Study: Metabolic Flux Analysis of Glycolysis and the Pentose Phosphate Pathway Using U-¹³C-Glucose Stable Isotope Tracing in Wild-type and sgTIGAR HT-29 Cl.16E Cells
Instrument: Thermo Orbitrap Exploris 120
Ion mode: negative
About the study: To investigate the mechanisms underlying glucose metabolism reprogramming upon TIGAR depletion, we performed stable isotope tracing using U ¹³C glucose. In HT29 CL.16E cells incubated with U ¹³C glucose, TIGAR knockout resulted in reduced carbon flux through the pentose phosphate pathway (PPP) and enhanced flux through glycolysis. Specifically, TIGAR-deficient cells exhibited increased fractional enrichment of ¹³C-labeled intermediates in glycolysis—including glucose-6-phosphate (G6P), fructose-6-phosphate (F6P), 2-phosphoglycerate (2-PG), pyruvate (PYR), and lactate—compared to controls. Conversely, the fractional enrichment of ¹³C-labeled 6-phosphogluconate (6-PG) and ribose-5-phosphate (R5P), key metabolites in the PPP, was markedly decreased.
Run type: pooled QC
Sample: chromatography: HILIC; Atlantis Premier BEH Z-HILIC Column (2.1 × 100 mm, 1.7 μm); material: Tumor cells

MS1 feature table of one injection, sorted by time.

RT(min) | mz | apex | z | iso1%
6.60 | 74.0247 | 2.7e5 | - | -
6.60 | 129.0194 | 1.4e6 | - | -
6.60 | 85.0295 | 1.1e6 | - | -
6.60 | 86.0328 | 3.0e5 | - | -
6.60 | 865.6153 | 2.8e5 | - | -
6.61 | 133.0143 | 1.5e6 | - | -
6.61 | 864.1152 | 8.8e5 | 2 | 65
6.61 | 554.1232 | 8.5e5 | 1 | 17
6.61 | 286.0503 | 3.2e5 | - | -
6.61 | 353.0044 | 2.8e5 | - | -
6.61 | 636.1257 | 2.3e5 | - | -
6.61 | 101.0244 | 2.2e5 | - | -
6.61 | 316.0596 | 1.2e6 | 2 | 35
6.61 | 78.9591 | 1.1e6 | - | -
6.61 | 210.0884 | 4.1e5 | - | -
6.61 | 255.0816 | 2.0e5 | - | -
6.62 | 296.0634 | 1.5e6 | 1 | 8
6.62 | 203.0866 | 1.3e6 | - | -
6.62 | 865.1148 | 6.0e5 | 1 | 22
6.62 | 152.7874 | 3.4e5 | - | -
6.62 | 74.0248 | 3.0e5 | - | -
6.62 | 297.0613 | 2.0e5 | - | -
6.62 | 128.0353 | 1.5e6 | 1 | 11
6.62 | 143.0462 | 8.7e5 | - | -
6.62 | 201.0710 | 5.7e5 | - | -
6.62 | 179.0462 | 4.2e5 | - | -
6.63 | 254.0783 | 1.7e6 | - | -
6.63 | 114.0189 | 1.7e6 | - | -
6.63 | 130.9986 | 7.3e5 | - | -
6.63 | 115.0037 | 5.8e5 | - | -
6.63 | 853.1285 | 3.6e5 | 2 | 78
6.63 | 95.0251 | 3.3e5 | - | -
6.63 | 559.5385 | 2.9e5 | - | -
6.63 | 482.1020 | 6.2e5 | 1 | 20
6.63 | 177.0226 | 3.6e5 | - | -
6.63 | 288.0659 | 2.9e5 | - | -
6.63 | 326.0429 | 2.7e5 | - | -
6.63 | 154.9474 | 2.3e5 | - | -
6.64 | 275.0174 | 7.2e5 | - | -
6.64 | 296.5651 | 4.5e5 | - | -
6.64 | 114.0561 | 3.5e5 | - | -
6.64 | 88.0121 | 2.7e5 | - | -
6.64 | 178.0259 | 2.6e5 | - | -
6.64 | 130.0227 | 2.3e5 | - | -
6.64 | 612.1736 | 2.1e5 | - | -
6.64 | 426.0221 | 1.9e5 | - | -
6.64 | 197.0398 | 1.6e6 | - | -
6.64 | 191.0139 | 3.4e5 | - | -
6.64 | 711.0697 | 2.2e5 | - | -
6.64 | 197.0567 | 2.1e5 | - | -
6.65 | 115.0222 | 1.5e6 | - | -
6.65 | 635.1204 | 7.1e5 | - | -
6.65 | 114.0189 | 1.5e6 | - | -
6.65 | 78.9590 | 1.0e6 | - | -
6.65 | 191.0246 | 5.8e5 | - | -
6.65 | 657.1028 | 2.0e5 | - | -
6.65 | 333.0286 | 9.5e5 | - | -
6.65 | 649.1015 | 7.9e5 | 1 | 26
6.65 | 668.0643 | 6.4e5 | - | -
6.65 | 70.3478 | 4.0e5 | - | -
6.65 | 88.0404 | 3.9e5 | - | -
6.65 | 89.0244 | 3.5e5 | - | -
6.65 | 670.0623 | 3.1e5 | - | -
6.66 | 168.9894 | 9.0e5 | - | -
6.66 | 333.5296 | 1.9e5 | - | -
6.66 | 113.0155 | 1.7e6 | - | -
6.66 | 334.0262 | 3.8e5 | - | -
6.67 | 141.0170 | 1.4e6 | - | -
6.67 | 669.0593 | 1.3e6 | - | -
6.67 | 175.0159 | 5.4e5 | - | -
6.67 | 361.9962 | 3.5e5 | - | -
6.67 | 88.0121 | 2.4e5 | - | -
6.67 | 191.0152 | 2.0e5 | - | -
6.67 | 671.0563 | 2.0e5 | - | -
6.67 | 112.0517 | 7.1e5 | 1 | 7
6.67 | 671.0829 | 3.6e5 | - | -
6.67 | 689.0462 | 3.4e5 | 1 | 22
6.67 | 74.0247 | 2.1e5 | - | -
6.68 | 775.0679 | 2.2e5 | - | -
6.68 | 87.0089 | 9.4e5 | - | -
6.68 | 693.0645 | 2.6e5 | 1 | 28
6.69 | 677.0905 | 9.7e5 | 1 | 24
6.69 | 759.0938 | 2.1e5 | - | -
6.69 | 113.0155 | 1.0e6 | - | -
6.69 | 168.9894 | 7.9e5 | - | -
6.70 | 78.9590 | 1.4e6 | - | -
6.70 | 115.0037 | 5.1e5 | - | -
6.70 | 463.9990 | 3.4e5 | 1 | 10
6.70 | 485.9810 | 1.8e5 | - | -
6.70 | 526.9252 | 3.3e5 | 1 | 16
6.70 | 166.9751 | 2.6e5 | - | -
6.71 | 146.9660 | 4.3e5 | - | -
6.71 | 189.0405 | 4.9e5 | 1 | 8
6.71 | 143.9914 | 2.0e5 | - | -
6.73 | 272.8832 | 3.1e5 | - | -
6.74 | 386.0951 | 2.0e5 | 2 | 41
6.74 | 146.9660 | 7.6e5 | - | -
6.74 | 773.1976 | 3.0e5 | 1 | 33
6.75 | 141.0170 | 1.8e6 | - | -
6.75 | 116.9286 | 7.5e5 | - | -
6.77 | 112.0121 | 1.2e6 | - | -
6.77 | 136.8917 | 2.0e5 | - | -
6.78 | 134.8947 | 4.8e5 | - | -
6.79 | 312.9497 | 5.7e5 | - | -
6.79 | 130.9986 | 2.3e5 | - | -
6.79 | 87.0087 | 7.5e5 | - | -
6.79 | 129.0194 | 4.9e5 | - | -
6.79 | 323.0286 | 3.5e5 | - | -
6.79 | 175.0158 | 2.8e5 | - | -
6.79 | 112.0122 | 1.3e6 | - | -
6.79 | 113.0155 | 9.9e5 | - | -
6.79 | 114.0189 | 7.2e5 | - | -
6.79 | 85.0295 | 5.4e5 | - | -
6.79 | 116.0256 | 4.2e5 | - | -
6.79 | 616.9834 | 3.3e5 | 1 | 21
6.79 | 337.0405 | 3.0e5 | - | -
6.79 | 113.0244 | 3.0e5 | - | -
6.79 | 720.9687 | 2.9e5 | - | -
6.80 | 638.9652 | 4.3e5 | 1 | 19
6.80 | 726.9760 | 4.2e5 | - | -
6.80 | 742.9502 | 3.5e5 | - | -
6.80 | 633.9819 | 2.7e5 | 2 | 42
6.80 | 623.4927 | 2.2e5 | - | -
6.80 | 173.0091 | 1.6e6 | - | -
6.80 | 197.0398 | 8.7e5 | 1 | 7
6.80 | 612.0000 | 6.7e5 | 2 | 51
6.80 | 639.1396 | 3.3e5 | - | -
6.80 | 372.9707 | 2.1e5 | - | -
6.80 | 913.0078 | 2.0e5 | 2 | 61
6.80 | 660.9468 | 2.0e5 | - | -
6.80 | 934.9899 | 1.9e5 | 2 | 60
6.80 | 619.9871 | 1.9e5 | - | -
6.81 | 294.9934 | 1.6e6 | 1 | 6
6.81 | 115.0222 | 7.7e5 | - | -
6.81 | 134.8947 | 5.4e5 | - | -
6.81 | 115.0037 | 4.9e5 | 1 | 8
6.81 | 293.9971 | 4.1e5 | - | -
6.81 | 203.0866 | 3.3e5 | - | -
6.81 | 175.0158 | 2.9e5 | - | -
6.81 | 300.0009 | 2.8e5 | - | -
6.81 | 88.9880 | 2.3e5 | - | -
6.81 | 465.9823 | 2.2e5 | - | -
6.81 | 205.0354 | 2.2e5 | - | -
6.81 | 299.0069 | 2.0e5 | - | -
6.81 | 923.9989 | 1.8e5 | 2 | 65
6.81 | 74.0248 | 1.8e5 | - | -
6.81 | 644.9729 | 9.0e5 | 1 | 20
6.81 | 168.9894 | 8.5e5 | - | -
6.81 | 630.9778 | 2.2e5 | - | -
6.82 | 88.0404 | 3.1e5 | 1 | 11
6.82 | 582.1181 | 1.9e5 | 1 | 22
6.84 | 78.9590 | 6.2e5 | - | -
6.84 | 473.9806 | 3.0e5 | - | -
6.84 | 195.9058 | 3.0e5 | 1 | 15
6.84 | 272.8832 | 2.8e5 | - | -
6.85 | 414.9800 | 2.4e5 | - | -
6.85 | 116.9286 | 7.8e5 | - | -
6.86 | 246.9695 | 3.0e5 | - | -
6.86 | 393.0106 | 7.2e5 | 1 | 10
6.87 | 78.9590 | 5.2e5 | - | -
6.87 | 516.9284 | 2.5e5 | 1 | 19
6.87 | 494.9465 | 8.3e5 | 1 | 17
6.87 | 576.9496 | 2.0e5 | - | -
6.88 | 598.9442 | 2.0e5 | 1 | 11
6.88 | 516.9409 | 6.2e5 | - | -
6.89 | 494.9589 | 1.0e6 | 1 | 10
6.89 | 168.9894 | 7.3e5 | - | -
6.90 | 146.9660 | 1.4e6 | - | -
6.90 | 116.9286 | 7.5e5 | - | -
6.90 | 78.9590 | 4.4e5 | - | -
6.94 | 143.9915 | 5.2e5 | - | -
6.96 | 387.0262 | 2.2e5 | - | -
6.96 | 168.9894 | 7.1e5 | - | -
6.97 | 143.9915 | 5.7e5 | - | -
6.98 | 282.9577 | 2.0e5 | - | -
7.03 | 191.0197 | 3.8e5 | - | -
7.06 | 168.9894 | 7.5e5 | - | -
7.06 | 191.0197 | 4.0e5 | - | -
7.07 | 154.9474 | 3.2e5 | - | -
7.07 | 337.1107 | 2.1e5 | - | -
7.07 | 369.1980 | 4.3e5 | 1 | 14
7.07 | 231.0630 | 2.7e5 | - | -
7.07 | 419.1137 | 2.6e5 | - | -
7.08 | 131.0826 | 1.4e6 | 1 | 6
7.08 | 258.0820 | 8.5e5 | - | -
7.08 | 501.1168 | 2.1e5 | - | -
7.09 | 255.1075 | 1.2e6 | 1 | 10
7.10 | 134.0473 | 2.6e5 | - | -
7.13 | 143.9915 | 5.1e5 | - | -
7.15 | 168.9894 | 7.8e5 | - | -
7.15 | 191.0197 | 3.3e5 | - | -
7.16 | 168.9894 | 8.0e5 | - | -
7.18 | 191.0197 | 2.9e5 | - | -
7.18 | 143.9915 | 5.7e5 | - | -
7.19 | 112.0517 | 4.8e5 | - | -
7.20 | 134.0472 | 2.2e5 | - | -
7.21 | 168.9894 | 7.9e5 | - | -
7.23 | 143.9915 | 6.1e5 | - | -
7.25 | 194.9059 | 9.7e5 | - | -
7.25 | 168.9894 | 8.0e5 | - | -
